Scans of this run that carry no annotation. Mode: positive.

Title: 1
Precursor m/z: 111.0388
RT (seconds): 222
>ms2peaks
79.0181[0.057]
87.0037[1.000]
88.0221[0.350]
96.0108[0.578]
96.9251[0.040]
97.0075[0.167]
97.0342[0.075]
105.0144[0.117]

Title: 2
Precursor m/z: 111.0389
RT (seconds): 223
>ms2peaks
79.0196[0.123]
87.0040[1.000]
88.0230[0.519]
96.0083[0.588]
97.0309[0.189]
99.0125[0.206]
100.0346[0.119]
105.0140[0.259]

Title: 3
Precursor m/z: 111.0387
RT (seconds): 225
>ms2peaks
77.9975[0.146]
79.0168[0.199]
87.0031[0.859]
88.0222[1.000]
96.0087[0.723]
96.1230[0.078]
97.0279[0.223]
99.0125[0.151]
100.0288[0.136]
105.0158[0.151]

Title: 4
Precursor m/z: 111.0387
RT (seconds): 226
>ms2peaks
77.9995[0.211]
87.0027[1.000]
87.0659[0.096]
87.0868[0.042]
88.0207[0.112]
96.0090[0.960]
97.0271[0.556]
98.0295[0.079]
99.0124[0.152]
100.0118[0.067]
100.0320[0.079]
105.0159[0.214]
106.0320[0.160]

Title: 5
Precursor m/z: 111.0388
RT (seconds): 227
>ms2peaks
78.0061[0.077]
79.0201[0.247]
87.0041[0.503]
88.0216[0.355]
96.0081[1.000]
97.0263[0.219]
97.1292[0.048]
100.0259[0.080]
100.0831[0.094]

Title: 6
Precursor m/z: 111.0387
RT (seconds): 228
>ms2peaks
77.9997[0.122]
79.0169[0.074]
87.0034[1.000]
88.0228[0.356]
88.0982[0.080]
96.0100[0.497]
96.1035[0.117]
97.0309[0.274]
99.0173[0.051]
100.0135[0.085]
100.0297[0.077]

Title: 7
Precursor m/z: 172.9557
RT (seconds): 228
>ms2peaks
84.9568[0.078]
89.9398[0.071]
90.9041[0.149]
92.8974[0.065]
99.0052[0.062]
108.9131[0.084]
108.9879[0.078]
110.9109[0.084]
122.0148[0.062]
125.9638[0.075]
128.0654[0.071]
131.9263[0.292]
132.0042[0.273]
132.8866[0.075]
133.9283[0.062]
139.0226[0.120]
145.0574[0.081]
147.1154[0.110]
149.9400[0.360]
150.0130[1.000]
167.9947[0.078]
168.0314[0.088]

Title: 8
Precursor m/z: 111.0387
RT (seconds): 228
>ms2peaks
79.1147[0.050]
87.0042[1.000]
88.0108[0.091]
88.0241[0.311]
96.0091[0.530]
96.0758[0.056]
97.0280[0.053]
99.0098[0.149]
99.9489[0.046]
104.9632[0.041]
105.0165[0.144]
109.0408[0.075]
111.0412[0.043]

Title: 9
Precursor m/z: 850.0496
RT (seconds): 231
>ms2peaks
128.9518[0.061]
149.9531[0.064]
155.9845[0.112]
212.9142[0.064]
228.9079[0.135]
241.9374[0.102]
245.9342[0.145]
246.9258[0.166]
248.9134[0.105]
300.9254[0.071]
319.9304[0.151]
328.9971[0.077]
431.9378[0.094]
492.0625[0.089]
543.9724[0.097]
563.9679[0.099]
675.5897[0.066]
675.9984[0.094]
676.9680[0.064]
807.9984[1.000]
809.0049[0.115]
850.0467[0.148]

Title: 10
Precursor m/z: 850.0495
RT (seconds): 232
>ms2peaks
175.9867[0.050]
183.9566[0.064]
212.9099[0.083]
236.9550[0.058]
245.9453[0.112]
280.9798[0.050]
310.8705[0.052]
321.9471[0.054]
337.9428[0.050]
338.9296[0.050]
366.9840[0.070]
397.2936[0.052]
630.7377[0.054]
648.7695[0.050]
655.9736[0.132]
675.9801[0.068]
676.0147[0.070]
717.7594[0.068]
807.9977[1.000]
809.0040[0.279]
810.0282[0.058]
850.0443[0.076]

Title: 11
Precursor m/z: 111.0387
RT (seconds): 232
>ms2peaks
77.9999[0.065]
79.0193[0.154]
87.0045[0.765]
87.1019[0.063]
88.0226[0.686]
96.0095[1.000]
97.0281[0.464]
99.0105[0.054]
105.0205[0.082]

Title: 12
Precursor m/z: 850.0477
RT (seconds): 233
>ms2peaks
80.9583[0.061]
149.9494[0.070]
153.0057[0.070]
175.9898[0.127]
236.9557[0.080]
243.9364[0.054]
245.9356[0.101]
278.8658[0.049]
361.0152[0.056]
581.9800[0.063]
585.6781[0.052]
607.8145[0.063]
655.9809[0.115]
667.8323[0.054]
675.9799[0.113]
693.9658[0.063]
698.8008[0.061]
744.4119[0.054]
806.9030[0.068]
808.0015[1.000]
808.9988[0.171]
813.2502[0.066]

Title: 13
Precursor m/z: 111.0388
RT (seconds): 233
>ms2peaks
79.0190[0.099]
86.0156[0.094]
87.0035[1.000]
88.0245[0.348]
90.9459[0.068]
96.0093[0.853]
97.0277[0.396]
99.0117[0.173]
100.0291[0.074]
105.0107[0.096]
108.0188[0.082]
109.0315[0.088]

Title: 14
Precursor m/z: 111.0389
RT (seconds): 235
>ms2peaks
87.0044[0.296]
88.0251[0.270]
96.0088[1.000]
96.1242[0.056]
97.0281[0.144]
105.0095[0.111]

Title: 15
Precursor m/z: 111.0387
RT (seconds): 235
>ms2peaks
77.9950[0.074]
87.0043[1.000]
88.0254[0.560]
89.9452[0.106]
90.1046[0.106]
96.0078[0.701]
97.0285[0.447]
98.0059[0.130]
99.0137[0.187]
100.0258[0.106]
100.1171[0.127]
105.0107[0.218]

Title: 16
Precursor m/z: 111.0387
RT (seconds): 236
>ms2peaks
77.9973[0.082]
79.0179[0.145]
87.0041[1.000]
87.0423[0.079]
88.0226[0.364]
95.9861[0.061]
96.0098[0.945]
97.0281[0.591]
100.0050[0.082]
105.0136[0.364]
106.0137[0.135]

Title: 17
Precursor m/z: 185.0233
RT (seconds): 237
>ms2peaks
83.0226[0.095]
84.9588[1.000]
102.9787[0.189]
106.0321[0.091]
115.0330[0.082]
132.0040[0.181]
133.9817[0.066]
137.9716[0.136]
143.9967[0.502]
144.9992[0.099]
158.9550[0.049]
161.0974[0.128]
162.0046[0.473]
163.0030[0.074]
166.0467[0.115]
178.9959[0.123]
180.0169[0.181]

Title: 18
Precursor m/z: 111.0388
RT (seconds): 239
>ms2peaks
87.0061[1.000]
88.0249[0.371]
94.0304[0.151]
96.0097[0.607]
97.0285[0.129]
99.0158[0.242]
102.9439[0.070]
105.0132[0.349]

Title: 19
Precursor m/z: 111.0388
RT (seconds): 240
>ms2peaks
79.0199[0.151]
87.0040[1.000]
87.0337[0.048]
88.0235[0.341]
89.9399[0.057]
95.0257[0.046]
96.0085[0.535]
96.0473[0.070]
97.0272[0.563]
98.0268[0.050]
99.0055[0.057]
99.9463[0.081]
105.0149[0.105]
106.0325[0.057]

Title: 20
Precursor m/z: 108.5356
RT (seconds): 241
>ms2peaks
87.0031[1.000]
90.9024[0.262]
96.0082[0.798]
104.0149[0.381]

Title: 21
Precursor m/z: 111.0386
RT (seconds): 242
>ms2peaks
78.0004[0.133]
79.0213[0.188]
87.0046[0.685]
87.1126[0.077]
88.0235[0.657]
89.0204[0.080]
90.9474[0.080]
96.0092[1.000]
97.0262[0.198]
98.0070[0.083]
99.0137[0.099]
105.0160[0.302]

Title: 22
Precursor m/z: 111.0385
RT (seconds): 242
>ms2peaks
87.0032[1.000]
88.0015[0.044]
88.0241[0.411]
88.0944[0.107]
95.9939[0.200]
96.0108[0.400]
96.1153[0.048]
97.0281[0.241]
99.0142[0.137]
100.0322[0.107]
105.0158[0.085]

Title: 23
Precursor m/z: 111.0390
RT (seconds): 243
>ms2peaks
79.0189[0.153]
87.0037[0.390]
88.0227[0.535]
96.0096[0.904]
97.0273[1.000]
98.0028[0.072]
99.0133[0.366]
105.0153[0.147]
109.0364[0.111]

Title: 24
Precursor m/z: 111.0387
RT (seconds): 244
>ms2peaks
87.0051[1.000]
88.0243[0.285]
96.0099[0.608]
97.0242[0.210]
99.0105[0.055]
105.0128[0.155]
107.0232[0.094]

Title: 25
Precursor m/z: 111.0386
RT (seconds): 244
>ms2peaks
79.0161[0.082]
87.0041[1.000]
88.0082[0.079]
88.0229[0.189]
90.8774[0.103]
96.0091[0.467]
97.0117[0.082]
97.0276[0.354]
99.0173[0.244]
105.0149[0.402]
109.0166[0.096]

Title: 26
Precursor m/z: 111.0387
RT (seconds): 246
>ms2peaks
77.9994[0.064]
79.0190[0.286]
86.9601[0.069]
87.0032[0.401]
88.0228[0.458]
96.0091[1.000]
96.9063[0.043]
97.0266[0.322]

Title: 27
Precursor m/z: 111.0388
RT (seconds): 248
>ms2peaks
79.0166[0.072]
87.0035[1.000]
88.0231[0.405]
96.0099[0.556]
97.0300[0.196]
99.0120[0.084]
105.0149[0.097]
106.0146[0.052]

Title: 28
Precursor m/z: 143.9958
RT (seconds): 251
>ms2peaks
79.0179[0.422]
81.0181[0.074]
84.0697[0.085]
84.9610[0.201]
88.0228[1.000]
90.0187[0.068]
91.0206[0.044]
97.0283[0.501]
99.0247[0.053]
100.0303[0.177]
105.9726[0.059]
109.0373[0.050]
111.0405[0.136]
121.9634[0.063]
122.0187[0.044]
132.0155[0.070]
140.9990[0.048]

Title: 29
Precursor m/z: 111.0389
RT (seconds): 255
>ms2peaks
77.9999[0.097]
79.0190[0.097]
87.0031[0.686]
88.0239[1.000]
90.9874[0.072]
94.0314[0.048]
96.0090[0.879]
97.0295[0.652]
98.0078[0.086]
99.9464[0.055]
99.9973[0.048]
100.0292[0.162]
105.0157[0.383]
106.0132[0.135]
108.0165[0.217]

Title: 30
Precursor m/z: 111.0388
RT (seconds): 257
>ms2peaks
74.9290[0.043]
87.0041[0.933]
88.0043[0.085]
88.0225[0.477]
88.1120[0.043]
96.0089[1.000]
99.0132[0.249]
99.9460[0.060]
100.0112[0.093]

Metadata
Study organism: Homo sapiens
Instrument: maXis
Material: culture supernatant
Method: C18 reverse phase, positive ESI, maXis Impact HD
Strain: Porphyromonas sp. W7784
Extract: SPE, 100% methanol elution
Medium: brain heart infusion broth
Setting: anaerobic
Title: HMP cultures full set
Tags: bacteria, cultures, gut
